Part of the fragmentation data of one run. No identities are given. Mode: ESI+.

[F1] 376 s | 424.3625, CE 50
[387.628, 76]
[297.484, 100]
[215.921, 74]
[126.422, 92]
[118.545, 78]
[98.956, 76]
[94.700, 85]
[62.854, 72]

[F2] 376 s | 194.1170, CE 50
[194.117, 54]
[135.044, 100]
[107.049, 23]
[58.065, 19]

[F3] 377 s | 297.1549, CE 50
[201.116, 26]
[156.077, 58]
[110.071, 100]
[72.081, 47]

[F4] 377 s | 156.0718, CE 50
[156.072, 6]
[138.048, 29]
[109.063, 51]
[107.065, 17]
[91.040, 10]
[78.067, 5]
[77.027, 5]
[63.017, 63]
[60.056, 100]

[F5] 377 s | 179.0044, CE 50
[179.005, 100]
[119.991, 80]
[113.554, 14]
[104.968, 20]

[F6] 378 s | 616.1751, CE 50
[616.176, 100]
[557.162, 86]
[557.050, 3]
[498.150, 88]
[497.142, 53]
[496.135, 5]
[483.125, 15]
[482.120, 7]
[468.104, 6]

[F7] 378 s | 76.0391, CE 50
[76.040, 100]
[41.360, 77]

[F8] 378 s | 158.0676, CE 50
[111.059, 53]
[65.013, 40]
[60.057, 100]
[45.030, 24]

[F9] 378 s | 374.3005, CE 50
[253.155, 100]
[151.323, 71]
[140.026, 73]
[88.873, 74]
[72.588, 71]
[66.513, 81]
[60.848, 85]

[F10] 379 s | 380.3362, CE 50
[264.805, 90]
[139.867, 77]
[125.644, 100]
[106.192, 85]
[82.389, 75]
[61.752, 84]

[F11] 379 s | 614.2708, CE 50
[614.280, 57]
[555.167, 78]
[496.155, 100]
[495.145, 53]
[415.467, 39]
[103.008, 33]

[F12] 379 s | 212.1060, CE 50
[168.070, 100]
[100.294, 40]
[94.627, 51]
[87.266, 49]
[76.639, 40]
[67.517, 44]

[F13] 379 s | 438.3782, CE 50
[130.880, 88]
[112.992, 83]
[89.060, 100]
[77.949, 91]

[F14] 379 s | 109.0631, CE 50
[63.017, 100]
[60.057, 41]
[47.965, 13]

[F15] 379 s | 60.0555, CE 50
[60.055, 100]
[43.029, 16]
[43.018, 51]
[42.034, 4]

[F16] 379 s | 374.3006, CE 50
[262.900, 87]
[254.576, 82]
[75.777, 100]
[60.273, 83]

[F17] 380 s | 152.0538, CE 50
[135.027, 61]
[111.950, 59]
[109.888, 57]
[56.050, 100]

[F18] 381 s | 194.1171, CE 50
[194.117, 56]
[169.992, 5]
[135.044, 100]
[107.049, 12]
[58.065, 26]

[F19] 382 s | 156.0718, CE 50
[156.072, 9]
[138.049, 31]
[111.092, 10]
[109.063, 54]
[107.066, 19]
[91.040, 10]
[63.017, 70]
[60.056, 100]

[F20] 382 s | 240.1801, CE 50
[120.109, 92]
[89.996, 100]
[58.065, 94]

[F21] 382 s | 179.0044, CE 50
[179.004, 100]
[132.885, 76]
[124.921, 86]
[98.032, 95]
[58.005, 76]

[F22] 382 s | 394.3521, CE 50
[325.502, 49]
[323.256, 100]
[173.842, 53]
[95.206, 62]
[76.710, 53]
[72.274, 52]

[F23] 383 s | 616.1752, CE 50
[616.176, 100]
[557.163, 90]
[557.052, 3]
[498.150, 83]
[497.142, 49]
[496.135, 7]
[483.127, 16]
[482.116, 10]
[481.112, 3]
[468.100, 8]

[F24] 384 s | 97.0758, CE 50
[97.076, 100]
[70.065, 12]

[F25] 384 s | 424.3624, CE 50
[223.425, 88]
[138.958, 86]
[106.057, 88]
[85.138, 82]
[74.540, 84]
[65.539, 100]

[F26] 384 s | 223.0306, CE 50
[223.031, 100]
[163.010, 91]
[81.137, 39]
[71.813, 41]
[66.736, 39]
[59.415, 42]

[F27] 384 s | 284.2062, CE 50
[229.809, 100]
[195.186, 94]
[119.141, 82]
[69.047, 93]

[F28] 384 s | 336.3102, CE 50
[228.991, 94]
[140.047, 82]
[137.963, 88]
[115.105, 100]
[115.094, 77]
[73.961, 90]

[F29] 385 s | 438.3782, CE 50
[318.286, 58]
[318.158, 48]
[89.060, 100]
[60.038, 50]

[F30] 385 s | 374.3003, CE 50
[364.840, 77]
[345.746, 100]
[338.418, 98]
[232.081, 82]
[144.861, 86]

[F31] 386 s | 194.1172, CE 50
[194.117, 53]
[135.044, 100]
[107.049, 22]
[83.944, 7]
[58.065, 35]

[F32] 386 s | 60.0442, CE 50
[60.044, 100]
[45.057, 1]
[43.018, 43]
[42.034, 2]

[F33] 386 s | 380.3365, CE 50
[315.657, 90]
[283.818, 92]
[220.305, 88]
[94.758, 100]

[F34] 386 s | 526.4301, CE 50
[114.950, 73]
[89.060, 100]
[78.060, 50]
[57.038, 51]

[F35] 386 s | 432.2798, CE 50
[283.868, 100]
[249.406, 85]
[165.111, 97]
[153.958, 92]
[127.683, 85]
[81.149, 94]
[56.458, 89]

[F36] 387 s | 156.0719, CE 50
[138.048, 37]
[111.092, 35]
[109.063, 37]
[103.860, 27]
[63.017, 52]
[60.057, 100]

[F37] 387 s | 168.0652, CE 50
[168.068, 100]
[150.055, 99]
[123.012, 40]
[97.282, 39]
[83.836, 34]

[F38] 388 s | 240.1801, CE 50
[189.993, 75]
[108.394, 74]
[58.065, 100]
[55.225, 76]
[50.486, 74]

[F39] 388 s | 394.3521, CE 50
[388.508, 100]
[226.248, 91]
[163.040, 96]
[87.619, 84]
[67.318, 92]
[59.066, 94]

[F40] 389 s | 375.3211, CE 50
[199.130, 71]
[126.067, 100]
[112.227, 74]
[105.945, 66]
[102.757, 65]
[86.853, 73]
[50.478, 74]

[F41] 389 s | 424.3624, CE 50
[349.045, 100]
[219.526, 98]
[199.084, 100]
[77.486, 93]

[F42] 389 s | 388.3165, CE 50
[374.682, 93]
[193.890, 76]
[127.530, 85]
[89.059, 100]
[53.106, 87]

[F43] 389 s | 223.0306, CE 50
[223.030, 82]
[201.937, 32]
[163.010, 100]
[110.288, 31]
[53.802, 25]
[51.758, 25]

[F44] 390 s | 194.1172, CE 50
[194.117, 68]
[135.044, 100]
[107.049, 28]
[92.056, 6]
[58.065, 30]

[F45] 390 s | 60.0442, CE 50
[60.044, 100]
[43.018, 36]
[42.034, 4]

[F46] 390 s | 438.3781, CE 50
[263.615, 88]
[255.011, 100]
[51.809, 100]

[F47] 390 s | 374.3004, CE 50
[275.917, 100]
[193.488, 99]
[142.992, 98]
[100.960, 96]
[76.114, 99]

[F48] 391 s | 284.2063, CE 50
[228.440, 100]
[189.952, 90]
[84.121, 89]
[78.342, 94]
[52.946, 95]
[50.681, 93]

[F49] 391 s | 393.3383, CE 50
[322.254, 100]
[117.100, 48]
[116.423, 43]
[75.842, 40]

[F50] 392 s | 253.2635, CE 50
[253.264, 100]
[165.860, 21]
[119.745, 20]
[102.539, 23]
[85.076, 30]
[66.160, 19]

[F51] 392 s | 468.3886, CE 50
[332.090, 97]
[314.851, 80]
[204.853, 75]
[89.060, 100]

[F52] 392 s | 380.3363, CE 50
[315.309, 88]
[312.743, 100]
[246.181, 96]
[115.946, 87]

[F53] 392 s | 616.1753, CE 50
[616.176, 100]
[557.162, 83]
[498.150, 77]
[497.141, 51]
[496.133, 5]
[483.126, 12]
[482.117, 7]
[468.101, 5]
[467.096, 4]
[332.837, 3]

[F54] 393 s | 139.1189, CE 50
[139.123, 100]
[121.040, 8]
[111.092, 11]
[98.096, 10]
[92.110, 25]
[70.065, 6]

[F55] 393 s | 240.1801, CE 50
[199.043, 70]
[167.824, 73]
[58.065, 100]
[55.952, 66]

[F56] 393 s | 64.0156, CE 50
[61.312, 100]
[55.254, 95]

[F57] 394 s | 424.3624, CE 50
[400.512, 88]
[140.713, 85]
[94.549, 75]
[85.467, 82]
[78.189, 87]
[77.192, 100]
[56.832, 86]

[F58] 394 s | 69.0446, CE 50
[69.045, 100]
[40.381, 17]

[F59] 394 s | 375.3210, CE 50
[172.605, 89]
[80.310, 98]
[66.677, 97]
[53.469, 100]

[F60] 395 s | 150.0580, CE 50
[150.055, 68]
[126.970, 56]
[102.055, 61]
[67.054, 67]
[61.010, 100]
[56.049, 99]
[43.924, 54]

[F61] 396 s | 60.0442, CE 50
[60.044, 100]
[43.018, 38]
[42.034, 2]

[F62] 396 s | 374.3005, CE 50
[119.951, 92]
[111.384, 91]
[110.965, 84]
[107.515, 89]
[69.380, 88]
[68.488, 100]
[52.519, 88]
[52.190, 96]

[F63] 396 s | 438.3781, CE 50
[176.013, 97]
[133.086, 97]
[89.060, 96]
[73.918, 100]

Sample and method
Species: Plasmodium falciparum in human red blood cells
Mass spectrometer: Thermo Orbitrap Exploris 240
Health: infected
Time: 8 h
Material: red blood cells
Strain: PfD7-GFP
Treatment: vehicle (DMSO)
Sample: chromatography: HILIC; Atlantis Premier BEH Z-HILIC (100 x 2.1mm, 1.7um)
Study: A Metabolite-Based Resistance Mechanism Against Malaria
